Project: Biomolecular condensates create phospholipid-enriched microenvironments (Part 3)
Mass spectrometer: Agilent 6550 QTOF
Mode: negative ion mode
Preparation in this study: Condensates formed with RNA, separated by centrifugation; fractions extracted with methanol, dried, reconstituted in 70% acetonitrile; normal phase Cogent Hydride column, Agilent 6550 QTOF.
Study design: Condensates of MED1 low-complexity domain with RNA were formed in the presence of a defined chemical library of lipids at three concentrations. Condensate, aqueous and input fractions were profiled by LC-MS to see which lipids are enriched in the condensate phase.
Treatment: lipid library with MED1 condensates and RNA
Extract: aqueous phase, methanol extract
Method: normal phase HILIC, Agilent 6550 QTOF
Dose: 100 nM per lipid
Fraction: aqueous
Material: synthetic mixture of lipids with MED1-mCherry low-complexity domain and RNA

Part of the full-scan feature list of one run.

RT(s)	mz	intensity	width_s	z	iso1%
113	336.899	9.3e4	20	-	-
113	286.912	8.8e4	21	-	-
113	232.925	5.4e4	19	-	-
114	165.020	1.4e5	13	-	-
114	212.930	4.4e4	20	-	-
115	208.935	1.7e6	18	-	-
115	210.933	6.2e5	19	-	-
115	209.935	1.6e5	18	-	-
115	172.958	9.2e4	19	-	-
115	211.932	6.1e4	19	-	-
116	351.050	6.3e4	22	-	-
117	130.958	7.0e4	20	-	-
117	369.059	4.8e4	21	-	-
118	154.966	2.4e5	15	-	-
118	138.020	1.1e5	21	-	-
118	417.072	4.9e4	35	-	-
118	282.041	4.5e4	26	-	-
119	182.023	9.1e4	13	-	-
119	241.107	5.2e4	34	-	-
119	345.150	4.8e4	60	-	-
120	201.017	7.8e4	13	-	-
120	245.103	4.0e4	26	-	-
120	135.895	3.8e4	69	-	-
121	431.220	4.6e4	58	-	-
122	233.155	7.4e4	31	-	-
125	242.176	1.0e5	38	-	-
126	691.398	6.3e4	55	1	43
126	344.163	5.3e4	62	-	-
126	168.983	4.9e4	24	-	-
126	278.153	4.2e4	38	-	-
135	94.925	1.2e5	63	-	-
135	352.213	5.4e4	46	-	-
139	142.974	3.7e4	42	-	-
140	92.928	1.9e5	63	-	-
142	242.044	4.3e4	17	-	-
142	303.049	3.8e4	20	-	-
143	388.189	6.8e4	44	-	-
143	276.014	6.5e4	6	-	-
144	110.976	1.7e5	28	-	-
145	212.034	6.2e4	14	-	-
147	80.965	3.2e5	25	-	-
148	305.024	9.9e4	6	-	-
148	307.022	4.8e4	5	-	-
148	230.044	4.7e4	19	-	-
148	248.130	4.2e4	7	-	-
149	384.020	1.4e5	6	1	16
151	129.014	7.9e4	23	-	-
152	277.192	6.0e4	4	-	-
153	276.137	1.1e5	5	1	18
153	382.005	9.7e4	9	1	15
154	34.968	3.7e5	24	-	-
154	127.017	2.3e5	23	-	-
154	36.965	2.0e5	23	-	-
154	260.142	5.7e4	4	-	-
154	534.002	4.2e4	5	-	-
155	311.154	3.5e5	5	1	17
157	591.059	1.0e5	6	1	26
158	152.003	5.3e4	14	-	-
162	315.041	2.3e5	141	1	13
162	184.008	4.1e4	12	-	-
163	343.996	6.7e5	16	1	15
163	91.040	6.6e5	13	-	-
163	497.168	5.5e5	13	1	26
163	163.025	2.2e5	13	-	-
163	192.052	1.8e5	10	-	-
163	335.048	1.7e5	12	1	14
163	571.165	1.6e5	13	1	33
163	447.134	1.3e5	13	1	22
163	519.149	1.1e5	8	-	-
163	483.151	1.1e5	13	1	25
163	215.033	1.1e5	9	-	-
163	89.025	8.3e4	13	-	-
163	342.006	4.8e4	16	-	-
163	511.182	4.2e4	13	-	-
163	154.019	4.1e4	17	-	-
163	217.031	3.9e4	8	-	-
164	184.996	1.4e6	8	1	6
164	403.067	3.3e5	5	1	13
164	166.985	1.7e5	10	-	-
164	226.048	1.3e5	7	-	-
164	182.980	8.5e4	12	-	-
164	173.056	6.2e4	8	-	-
164	121.033	5.8e4	7	-	-
164	290.099	4.6e4	10	-	-
164	135.030	4.1e4	12	-	-
165	188.982	1.8e5	6	-	-
165	863.256	1.1e5	4	-	-
165	220.988	1.1e5	6	-	-
165	94.981	9.6e4	5	-	-
165	387.070	8.8e4	4	-	-
165	739.225	8.7e4	4	-	-
165	238.980	6.1e4	4	-	-
165	252.996	5.9e4	6	-	-
165	270.986	5.8e4	5	-	-
165	171.043	4.7e4	20	-	-
166	789.258	2.0e5	4	1	40
166	138.985	1.5e5	6	-	-
166	103.004	3.9e4	11	-	-
167	248.081	5.3e5	8	2	31
167	241.073	1.1e5	7	-	-
167	255.088	5.2e4	9	-	-
168	332.174	3.8e4	20	-	-
171	138.020	7.6e4	32	-	-
171	327.032	5.9e4	80	-	-
171	190.966	4.3e4	16	-	-
171	282.039	3.9e4	48	-	-
173	130.956	6.4e4	29	-	-
174	424.063	1.0e5	18	-	-
175	535.060	4.2e4	12	-	-
176	242.975	4.6e4	10	-	-
178	80.965	6.7e4	17	-	-
179	248.974	1.1e6	223	-	-
180	402.083	2.5e6	17	1	13
180	109.992	4.7e5	16	-	-
181	326.031	3.0e5	68	-	-
182	234.005	1.7e5	92	-	-
183	190.016	5.8e4	79	-	-
184	391.009	4.5e5	174	1	25
184	414.081	5.8e4	22	-	-
184	639.087	4.0e4	35	-	-
186	105.019	1.1e5	14	-	-
189	194.906	8.1e4	58	-	-
191	1033.988	3.2e5	256	1	24
191	119.035	4.3e4	20	-	-
195	162.983	5.6e4	250	-	-
196	112.986	2.7e5	395	-	-
199	61.988	5.4e4	213	-	-
202	68.996	5.8e4	394	-	-
203	194.995	7.9e4	11	-	-
210	135.030	6.7e4	12	-	-
214	247.093	8.9e4	321	-	-
218	94.991	4.1e5	15	-	-
219	294.091	6.5e4	320	-	-
227	125.001	1.6e6	13	1	2
230	289.285	6.2e4	12	-	-
231	289.277	6.2e4	8	-	-
234	273.073	6.9e4	320	-	-
237	152.987	3.1e5	37	-	-
245	112.937	1.2e5	27	-	-
265	116.929	1.2e5	137	-	-
282	145.540	1.2e5	183	-	-
283	145.039	1.1e6	167	-	-
283	292.156	2.5e5	39	-	-
284	291.086	2.3e7	326	1	18
288	123.044	1.6e5	180	-	-
322	292.156	1.9e5	8	-	-
332	152.987	3.4e5	21	-	-
348	112.937	6.5e4	77	-	-
362	289.278	4.9e4	11	-	-
363	138.984	6.6e4	105	-	-
364	170.082	4.9e4	170	-	-
379	241.109	5.5e4	221	-	-
407	605.156	3.7e5	289	1	23
412	289.284	4.9e4	8	-	-
419	389.049	7.0e4	88	-	-
427	161.021	3.0e5	17	-	-
428	335.048	1.0e6	17	1	12
428	315.042	2.8e5	68	-	-
428	117.030	4.3e4	15	-	-
428	649.118	3.8e4	16	-	-
443	147.030	5.3e4	11	-	-
450	171.067	3.6e5	14	1	10
450	919.228	9.0e4	50	-	-
450	127.077	4.4e4	11	-	-
457	351.050	1.9e5	131	1	19
457	551.066	4.5e4	10	-	-
459	146.010	4.4e4	12	-	-
461	187.063	5.7e4	17	-	-
462	369.060	1.8e5	128	1	19
469	627.137	4.6e4	71	-	-
471	187.097	4.9e4	11	-	-
471	941.209	4.4e4	64	-	-
471	333.038	4.3e4	128	-	-
471	188.019	3.7e4	19	-	-
472	193.087	4.3e4	154	-	-
473	192.088	1.9e5	10	-	-
478	117.020	1.5e5	9	-	-
479	161.044	4.3e4	10	-	-
483	313.065	2.3e5	82	-	-
484	160.026	8.3e5	14	-	-
484	174.041	5.9e5	13	1	8
484	171.067	5.1e5	34	1	10
484	116.035	5.7e4	16	-	-
485	127.076	5.9e4	34	-	-
493	133.015	6.1e6	13	1	4
493	115.004	2.2e5	14	1	6
493	235.992	4.6e4	17	-	-
494	314.967	3.8e4	13	-	-
495	236.988	1.6e5	16	1	13
497	241.217	4.2e4	126	-	-
498	147.030	6.7e4	8	-	-
498	288.950	4.2e4	12	-	-
499	272.089	2.6e5	13	-	-
499	283.264	2.2e5	322	-	-
499	88.988	2.0e5	13	-	-
499	227.202	6.6e4	280	-	-
500	319.115	2.9e5	12	1	13
500	370.868	4.4e4	13	1	28
501	176.057	1.4e5	9	-	-
501	351.220	4.4e4	115	-	-
502	190.036	1.3e6	7	1	7
503	172.025	4.6e4	7	-	-
506	117.020	1.3e5	41	1	5
506	411.031	3.7e4	22	-	-
507	389.051	2.6e6	15	1	12
507	288.003	7.0e4	10	1	16
507	370.055	4.7e4	12	-	-
508	467.027	6.5e4	16	1	25
508	449.017	4.1e4	16	1	25
512	194.927	3.0e5	11	-	-
512	176.935	2.1e5	47	-	-
512	175.938	1.5e5	47	-	-
512	196.977	4.0e4	10	-	-
512	60.017	3.7e4	177	-	-
513	96.961	3.9e6	46	-	-
513	174.938	2.6e6	47	-	-
514	98.957	1.6e5	46	-	-
514	178.072	7.8e4	14	1	15
514	99.009	4.8e4	127	-	-
515	270.925	1.1e5	48	1	11
515	329.030	9.3e4	12	-	-
515	231.062	4.7e4	12	-	-
516	292.946	1.3e5	92	-	-
516	141.017	4.4e4	119	-	-
517	59.014	1.8e6	238	-	-
517	155.002	2.4e5	180	-	-
520	255.233	2.1e5	290	-	-
520	239.129	6.2e4	330	-	-
521	269.248	4.4e4	274	1	21
522	233.155	2.0e5	187	1	17
523	360.036	3.6e6	12	1	10
523	438.013	1.2e5	13	1	21
523	420.002	8.0e4	13	1	19
524	249.025	3.5e5	10	1	9
524	361.994	1.4e5	12	1	25
524	284.049	4.4e4	13	-	-
525	218.079	2.5e5	17	1	9
526	262.069	7.4e6	14	1	8
526	340.045	8.7e4	16	-	-
526	322.034	7.4e4	15	-	-
526	187.072	5.5e4	17	-	-
526	525.142	4.4e4	10	1	21
530	284.268	4.1e4	279	-	-
532	132.031	6.1e5	15	-	-
533	100.934	5.0e4	147	-	-
533	88.040	4.0e4	15	-	-
534	203.068	1.2e5	13	-	-
535	379.252	5.1e4	112	-	-
535	251.129	3.8e4	128	-	-
535	256.236	3.8e4	140	-	-
536	115.921	1.0e5	179	-	-
536	130.945	7.4e4	177	-	-
537	223.134	2.8e5	169	-	-
537	277.181	4.6e4	120	-	-
538	352.997	3.1e5	13	1	14
538	116.928	1.1e5	68	-	-
538	241.144	9.2e4	156	-	-
538	131.035	6.5e4	49	-	-
538	356.002	5.2e4	20	-	-
538	344.041	5.1e4	67	-	-
539	356.993	1.3e5	11	-	-
539	185.082	7.3e4	107	1	13
539	323.187	6.4e4	103	-	-
539	132.924	3.9e4	128	-	-
540	229.046	6.2e4	10	1	13
540	405.158	4.5e4	68	-	-
540	145.045	4.4e4	6	-	-
542	252.015	5.5e4	66	-	-
542	254.912	3.7e4	51	-	-
543	252.915	2.7e5	51	-	-
545	194.906	1.2e5	45	-	-
546	172.999	2.0e5	12	2	14
546	695.013	6.0e4	9	1	34
546	639.091	4.2e4	9	1	26
546	351.049	4.1e4	18	-	-
547	347.004	1.4e6	11	1	15
547	172.958	1.9e5	109	-	-
547	368.987	9.5e4	13	1	18
547	173.997	8.8e4	13	2	17
547	350.998	8.8e4	12	-	-
547	316.044	5.6e4	27	-	-
547	224.137	4.2e4	163	-	-
547	417.072	3.9e4	124	-	-
547	369.060	3.7e4	24	-	-
548	335.048	4.7e5	24	1	13
549	343.995	1.5e5	24	1	20
550	315.042	4.3e5	26	-	-
550	340.001	1.7e5	22	1	28
550	542.950	7.2e4	15	1	23
551	373.009	5.3e4	32	1	23
552	291.084	4.5e6	29	-	-
552	293.089	9.2e4	29	1	10
552	336.898	4.1e4	11	1	26
553	319.115	5.5e5	22	1	13
553	292.892	2.6e5	48	-	-
553	310.902	1.9e5	76	-	-
553	234.922	8.5e4	91	-	-
553	243.088	7.5e4	8	-	-
553	370.869	6.9e4	9	1	25
553	293.891	5.1e4	49	-	-
553	483.136	4.9e4	9	1	30
553	294.890	4.0e4	47	-	-
553	312.900	3.7e4	71	-	-
554	232.925	5.3e5	89	-	-
554	309.171	4.4e5	66	1	19
554	293.176	1.4e5	105	1	20
554	246.940	1.2e5	72	-	-
554	330.094	1.1e5	11	1	17
554	157.062	9.3e4	11	-	-
554	170.082	9.2e4	29	-	-
554	233.925	8.8e4	89	-	-
554	311.902	4.0e4	75	-	-
555	162.077	1.1e5	7	-	-
558	351.998	5.6e4	12	-	-
559	327.081	1.1e5	26	-	-
559	289.115	5.6e4	13	-	-
561	383.076	1.9e5	26	1	18
562	403.067	5.3e5	17	1	13
562	653.108	4.1e4	10	-	-
563	305.101	2.3e7	27	1	17
563	405.025	3.1e5	25	1	24
563	365.064	4.7e4	26	-	-
564	611.205	3.3e5	13	1	25
564	273.073	2.5e5	28	1	12
564	633.187	1.4e5	11	1	28
565	191.020	1.2e5	10	-	-
568	589.160	6.1e4	11	-	-
571	359.040	1.3e5	14	-	-
572	261.074	6.3e6	14	1	11
572	321.038	4.4e4	13	-	-
573	339.049	5.6e4	13	-	-
573	361.000	4.9e4	16	-	-
575	203.067	4.1e4	24	-	-
575	619.171	4.0e4	12	-	-
577	389.050	1.2e5	12	-	-
578	313.065	6.0e4	10	-	-
578	605.156	5.7e4	8	-	-
579	145.039	1.1e5	11	-	-
579	292.892	8.7e4	14	-	-
579	310.902	5.6e4	15	-	-
579	369.060	4.6e4	10	-	-
580	292.088	8.5e5	11	-	-
580	391.010	5.0e4	10	-	-
583	604.178	7.8e4	13	-	-
586	388.066	1.9e5	13	-	-
586	603.188	1.6e5	10	-	-
586	390.025	1.1e5	12	-	-
587	290.101	1.7e7	12	-	-
587	581.206	2.3e5	9	1	24
587	368.076	8.8e4	13	-	-
587	312.081	6.1e4	15	-	-
587	246.110	6.0e4	12	-	-
587	391.019	3.8e4	9	-	-
589	350.065	3.8e4	13	-	-
591	314.994	5.3e4	13	-	-
592	215.068	1.2e6	12	1	9
593	343.021	9.3e4	9	-	-
593	635.113	3.8e4	8	-	-
595	344.006	1.0e5	12	1	20
596	233.078	1.1e5	11	-	-
597	307.080	2.2e6	9	1	12
597	157.098	8.6e4	11	-	-
597	201.088	6.7e4	10	-	-
597	385.056	5.2e4	10	-	-
598	405.070	1.2e5	10	1	15
598	176.943	1.1e5	11	-	-
598	98.965	4.3e4	10	-	-
599	327.081	4.6e4	14	-	-
600	319.115	9.9e4	17	1	14
600	292.892	8.9e4	14	-	-
600	310.902	6.3e4	13	-	-
601	315.041	1.1e5	38	1	14
601	194.906	7.1e4	19	-	-
603	340.001	4.7e4	40	-	-
606	313.065	7.9e4	15	-	-
607	351.050	1.6e5	15	1	20
607	369.060	1.3e5	15	-	-
607	333.039	4.9e4	16	-	-
608	391.009	1.7e5	12	1	24
609	389.051	2.0e5	13	1	14
613	238.892	9.5e4	22	-	-
617	156.023	4.3e4	5	-	-
618	605.147	5.2e5	10	1	34
618	313.055	3.4e5	8	1	24
618	919.209	6.5e4	9	-	-
624	171.069	5.9e4	8	-	-
624	123.044	5.3e4	27	-	-
624	115.921	4.8e4	7	-	-
624	333.039	4.0e4	8	-	-
624	307.102	4.0e4	7	-	-
624	293.176	3.9e4	4	-	-
627	935.186	4.4e4	6	-	-
630	329.031	5.5e5	11	1	12
632	659.068	4.7e4	7	-	-
632	164.012	3.0e5	13	2	11
633	621.122	5.6e5	15	1	22
633	951.160	3.1e5	11	1	33
633	1281.196	5.7e4	9	-	-
634	913.214	6.8e5	16	1	35
643	313.065	4.1e4	6	-	-
